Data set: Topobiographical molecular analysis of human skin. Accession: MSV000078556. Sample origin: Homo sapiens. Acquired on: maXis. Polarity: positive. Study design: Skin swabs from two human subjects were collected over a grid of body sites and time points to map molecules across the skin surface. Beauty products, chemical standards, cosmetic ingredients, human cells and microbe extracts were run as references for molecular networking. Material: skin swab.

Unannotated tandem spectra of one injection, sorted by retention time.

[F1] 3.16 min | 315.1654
|mass/charge|abundance|
|---:|---:|
|99.0471|7|
|103.0560|6|
|105.0336|8|
|105.0704|9|
|107.0045|5|
|107.0497|100|
|108.0522|5|
|109.1001|9|
|119.9500|5|
|121.0667|9|
|131.0487|6|
|132.9894|6|
|133.0662|60|
|149.0613|45|
|149.1291|6|
|163.1112|6|
|191.1082|9|
|218.1282|6|
|264.1633|6|
|281.1768|7|
|295.1375|6|
|299.1404|7|

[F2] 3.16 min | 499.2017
|mass/charge|abundance|
|---:|---:|
|95.0480|60|
|107.0498|100|
|154.0910|57|
|160.0885|63|
|175.0976|57|
|177.1133|63|
|181.0508|86|
|188.1029|54|
|189.1050|60|
|219.1248|89|
|232.0623|71|
|295.1956|71|
|305.1351|54|
|306.1092|66|
|328.1993|71|
|338.1057|54|
|351.1707|66|
|355.9033|66|
|395.1488|71|
|416.0681|57|
|450.7373|57|
|497.2186|89|

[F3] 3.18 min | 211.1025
|mass/charge|abundance|
|---:|---:|
|99.0432|2|
|105.0344|49|
|106.0384|7|
|106.0586|2|
|108.0932|3|
|109.0638|2|
|119.0524|3|
|123.1236|2|
|133.0307|3|
|137.0994|2|
|147.0364|2|
|149.0600|100|
|150.0628|14|
|150.0994|2|
|151.0630|4|
|175.0897|2|
|181.0695|3|
|183.0681|2|
|187.0709|2|
|191.1033|2|
|209.0775|4|
|209.1191|2|

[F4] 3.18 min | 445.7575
|mass/charge|abundance|
|---:|---:|
|107.0704|4|
|111.0482|5|
|197.1110|4|
|233.0796|100|
|233.1132|8|
|234.0828|36|
|235.0789|7|
|235.1069|5|
|237.1078|5|
|241.1352|5|
|319.1217|5|
|375.2079|5|
|415.2412|5|
|426.2466|10|
|434.7611|22|
|435.2606|8|
|435.7644|8|
|436.2574|7|
|437.2388|53|
|437.7388|15|
|438.2407|6|
|443.2684|6|

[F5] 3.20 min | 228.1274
|mass/charge|abundance|
|---:|---:|
|105.0331|27|
|106.0401|4|
|149.0594|100|
|150.0615|12|
|163.0299|2|
|207.0472|3|
|211.0965|5|

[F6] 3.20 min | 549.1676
|mass/charge|abundance|
|---:|---:|
|113.0673|20|
|133.0867|18|
|142.0955|20|
|155.0723|21|
|163.0720|19|
|179.1138|17|
|189.0912|18|
|197.0251|18|
|231.0608|17|
|233.0849|31|
|286.1726|20|
|316.0817|18|
|337.1047|100|
|337.1560|34|
|339.1800|24|
|365.1270|20|
|425.2261|17|
|453.9720|19|
|518.9927|17|
|527.0052|24|
|527.5015|20|
|546.1483|17|

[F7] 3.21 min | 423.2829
|mass/charge|abundance|
|---:|---:|
|105.0336|21|
|133.0857|20|
|149.0602|41|
|177.1124|17|
|183.0761|10|
|211.0971|36|
|212.0982|12|
|221.1423|13|
|230.0646|9|
|232.1306|15|
|298.1679|9|
|404.1788|9|
|406.2459|72|
|406.7519|12|
|407.2603|16|
|414.7608|81|
|415.2659|22|
|417.2388|100|
|417.7365|41|
|418.2476|9|
|421.2304|11|
|423.2790|23|

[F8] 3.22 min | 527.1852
|mass/charge|abundance|
|---:|---:|
|107.0518|5|
|110.0378|8|
|125.0577|11|
|140.0473|10|
|145.0398|5|
|149.0659|5|
|153.0539|7|
|154.0632|11|
|181.0492|100|
|182.0504|10|
|185.0830|17|
|186.0878|5|
|199.0629|12|
|200.0663|6|
|319.1474|5|
|325.0910|9|
|326.0934|7|
|343.0999|19|
|345.1352|5|
|387.2449|5|
|465.1682|5|
|527.1890|5|

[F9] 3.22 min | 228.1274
|mass/charge|abundance|
|---:|---:|
|95.0867|7|
|105.0343|46|
|106.0340|7|
|148.8669|7|
|149.0028|7|
|149.0591|100|
|150.0649|24|
|151.1170|6|
|151.1412|7|
|165.0898|4|
|186.9582|7|
|190.9329|8|
|193.1231|6|
|197.0044|8|
|208.0840|7|
|210.1524|7|
|211.0940|12|
|213.9088|6|
|216.0981|6|

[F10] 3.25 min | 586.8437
|mass/charge|abundance|
|---:|---:|
|133.0878|19|
|181.0481|15|
|282.1459|19|
|306.1646|15|
|343.1029|15|
|349.1859|27|
|389.1759|14|
|437.2369|16|
|481.2681|14|
|500.1617|15|
|517.2592|15|
|567.8304|16|
|568.3262|26|
|575.8419|100|
|576.3445|46|
|576.8572|21|
|578.3198|98|
|578.8204|62|
|579.3154|34|
|583.3537|25|
|584.3535|66|
|584.8539|72|

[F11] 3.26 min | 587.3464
|mass/charge|abundance|
|---:|---:|
|111.0488|16|
|133.0846|36|
|152.1081|16|
|181.0443|23|
|182.0594|20|
|247.0740|20|
|282.1478|23|
|305.1588|18|
|349.1779|23|
|365.1259|21|
|393.2046|19|
|503.2401|23|
|570.3040|25|
|575.8441|25|
|576.8464|22|
|578.3245|98|
|578.8251|37|
|579.3249|19|
|584.3583|49|
|584.8641|23|
|585.3499|39|
|587.3376|100|

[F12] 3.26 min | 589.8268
|mass/charge|abundance|
|---:|---:|
|111.0481|22|
|131.0749|20|
|182.9388|19|
|219.0658|19|
|234.0866|19|
|261.1312|19|
|282.1484|39|
|283.1479|38|
|349.1813|20|
|365.1348|32|
|413.1975|21|
|437.2396|24|
|463.2446|19|
|467.2370|24|
|558.8298|21|
|578.3215|54|
|578.8137|52|
|586.3046|28|
|586.8297|65|
|587.3293|100|
|587.8366|36|
|588.2131|24|
